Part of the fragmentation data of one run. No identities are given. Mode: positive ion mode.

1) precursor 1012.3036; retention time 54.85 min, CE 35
strong (>30%): 502.934 428.996 370.896 355.104 341.165
medium (5-30%): 962.848 962.168 722.267 707.756 514.890 444.910 326.977 325.022 281.016
weak (<5%): 953.827 641.449 530.310 361.259

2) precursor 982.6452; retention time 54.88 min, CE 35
strong (>30%): 641.420 337.242
medium (5-30%): 785.451 623.514
weak (<5%): 767.405 549.484 499.281 361.355

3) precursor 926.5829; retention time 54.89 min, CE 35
strong (>30%): 804.855 585.417
medium (5-30%): 890.882 876.566 762.177 729.351 697.331 644.750 642.394 584.052 558.952 537.373 520.762 431.038 373.223 355.075 353.311 281.093

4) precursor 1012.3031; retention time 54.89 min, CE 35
strong (>30%): 962.528 961.658 502.554 445.044 429.001 370.919 355.100 341.117 281.044
medium (5-30%): 993.733 946.238 706.313 602.526 503.236 431.852 415.205 337.376 324.895

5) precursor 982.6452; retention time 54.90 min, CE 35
strong (>30%): 948.801 913.730 884.305 810.092 797.529 691.018 688.309 665.396 658.900 600.149
medium (5-30%): 934.203 865.718 809.470 792.466 725.772 715.438 689.735 288.216

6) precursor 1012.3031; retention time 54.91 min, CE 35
strong (>30%): 962.477 502.934 444.742 428.968 371.024 355.092 341.011 324.964
medium (5-30%): 963.562 953.795 503.894 446.043 445.372 430.083 371.966 356.036 342.155 282.253

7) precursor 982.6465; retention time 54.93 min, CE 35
strong (>30%): 641.399 337.357
medium (5-30%): 785.275 623.518
weak (<5%): 803.202 767.566 549.416 499.142 361.192

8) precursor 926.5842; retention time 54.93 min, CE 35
strong (>30%): 890.692 585.444
medium (5-30%): 889.709 722.109 604.061 594.328 593.649 493.415 461.126 446.809 431.208 429.011 354.908 353.424 343.400 333.257 324.898 309.386

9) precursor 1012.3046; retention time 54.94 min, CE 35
strong (>30%): 502.807 428.986 370.999 355.106 341.067 325.133
medium (5-30%): 962.694 961.852 927.394 846.376 844.517 714.616 707.611 691.464 627.785 444.908 327.036 280.948

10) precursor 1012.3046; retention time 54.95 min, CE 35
strong (>30%): 963.236 502.810 445.820 444.998 428.930 372.007 370.989 355.950 355.098 341.052
medium (5-30%): 939.406 898.655 683.271 430.154 414.906 341.894 327.030 325.009

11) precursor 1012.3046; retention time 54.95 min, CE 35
strong (>30%): 502.920 446.961 445.911 444.944 430.860 429.940 429.036 372.007 371.044 355.039 342.049 341.095 325.025
medium (5-30%): 964.385 963.333 503.953 357.123 326.015

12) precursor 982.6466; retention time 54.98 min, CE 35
strong (>30%): 641.391 337.187
medium (5-30%): 785.327 623.409 549.474
weak (<5%): 767.363 749.353 642.534 531.353 499.233 361.240

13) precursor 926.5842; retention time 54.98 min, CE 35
strong (>30%): 890.195 876.714 785.613 669.268 667.746 638.790 633.427 585.679 585.020 567.371 501.590 429.119 372.955 368.078 357.250 355.143 353.903 342.142

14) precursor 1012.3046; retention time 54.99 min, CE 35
strong (>30%): 962.526 503.049 445.039 428.978 370.872 355.061 341.079 325.079
medium (5-30%): 961.176 846.805 724.193 642.832 549.996 444.223 414.991 339.234 326.835 280.966

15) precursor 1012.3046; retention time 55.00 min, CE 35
strong (>30%): 502.924 444.909 430.027 429.049 370.906 355.084 342.051 341.032
medium (5-30%): 963.810 962.835 755.552 518.901 503.930 371.949 356.051 327.101 326.220 325.172

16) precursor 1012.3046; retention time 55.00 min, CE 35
strong (>30%): 964.651 963.710 962.813 502.990 446.057 445.151 429.965 429.004 370.932 356.237 355.274 340.983 325.113
medium (5-30%): 503.826 431.141 371.798 357.227 327.162

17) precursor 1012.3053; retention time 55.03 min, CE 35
strong (>30%): 502.871 444.841 428.993 370.844 355.012 341.034 325.169
medium (5-30%): 995.573 962.473 907.612 518.843 504.048 445.952 430.065 415.074 371.697 355.978 327.185

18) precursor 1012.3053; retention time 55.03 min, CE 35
strong (>30%): 963.266 502.820 444.828 428.974 370.931 355.003 340.994 325.072
medium (5-30%): 962.444 708.272 518.706 504.043 430.036 371.964 355.975 342.131 327.008 281.045

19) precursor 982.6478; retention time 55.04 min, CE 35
strong (>30%): 946.838 911.263 697.726 641.571
medium (5-30%): 924.788 892.554 881.828 878.058 803.798 773.470 754.489 686.663 679.424 671.564 653.431 642.500 562.230 416.270

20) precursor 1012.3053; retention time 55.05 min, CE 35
strong (>30%): 963.312 504.096 503.138 446.074 444.953 430.081 429.046 371.771 370.874 357.149 355.077 343.120 341.963 341.104 326.983 325.087
medium (5-30%): 415.018 355.857

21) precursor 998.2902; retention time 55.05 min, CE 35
strong (>30%): 962.590 939.592 814.371 741.313 716.625 642.474 641.522 429.078 362.809 340.905 337.131
medium (5-30%): 979.487 858.938 719.373 679.781 595.452 549.664 503.157

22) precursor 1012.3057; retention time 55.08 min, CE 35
strong (>30%): 502.860 444.994 429.030 370.964 355.103 341.068 325.127
medium (5-30%): 993.824 962.605 639.307 503.766 445.914 430.134 371.973 356.054 341.972 327.122 281.196

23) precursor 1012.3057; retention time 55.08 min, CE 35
strong (>30%): 963.152 502.909 444.953 428.994 415.240 370.883 355.124 340.987 325.085
medium (5-30%): 961.995 518.742 503.982 446.023 429.987 372.080 342.098 327.931 327.231

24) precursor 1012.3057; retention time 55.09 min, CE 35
strong (>30%): 963.544 503.879 502.981 445.942 444.945 429.997 428.934 371.736 370.799 356.037 355.079 341.012 326.131
medium (5-30%): 964.483 431.078 343.083 342.057 325.055

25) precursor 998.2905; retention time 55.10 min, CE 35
strong (>30%): 962.363 946.583 939.488 885.318 853.477 786.517 642.337 641.590 420.415
medium (5-30%): 961.586 914.256 638.332 623.511 474.395 429.032 355.033 343.130 324.760

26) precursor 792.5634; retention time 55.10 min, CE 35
strong (>30%): 774.556 761.082 613.490 342.967 283.188
medium (5-30%): 757.670 756.773 742.475 520.937 489.662 477.011 445.126 355.250 324.905 281.235 269.214 267.219 251.198

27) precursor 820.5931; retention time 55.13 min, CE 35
strong (>30%): 641.413 337.260
medium (5-30%): 785.475 623.544
weak (<5%): 803.461 802.792 801.404 784.764 767.528 549.564 499.180 361.357 269.287

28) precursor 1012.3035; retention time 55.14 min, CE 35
strong (>30%): 962.074 502.854 445.044 429.040 370.855 355.136 341.139
medium (5-30%): 962.901 944.420 755.493 746.204 707.474 518.724 414.968 395.135 327.135 325.084 281.132

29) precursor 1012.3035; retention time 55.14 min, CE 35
strong (>30%): 963.499 962.516 502.864 445.963 444.910 430.026 428.910 370.816 356.084 355.080 341.118 325.118
medium (5-30%): 692.814 519.156 503.927 415.071 371.800 325.922

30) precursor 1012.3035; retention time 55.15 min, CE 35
strong (>30%): 964.067 430.812 430.055 429.015 371.073 356.031 354.974 341.126 327.002 325.862 325.074
medium (5-30%): 519.098 504.153 502.916 446.135 444.913 371.967 357.251

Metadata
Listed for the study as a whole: Physcomitrium patens, blank sample
Instrument: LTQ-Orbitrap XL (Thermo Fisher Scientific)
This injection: strain: Gransden; organism: Physcomitrium patens; tissue: gametophore; treatment: control
Project: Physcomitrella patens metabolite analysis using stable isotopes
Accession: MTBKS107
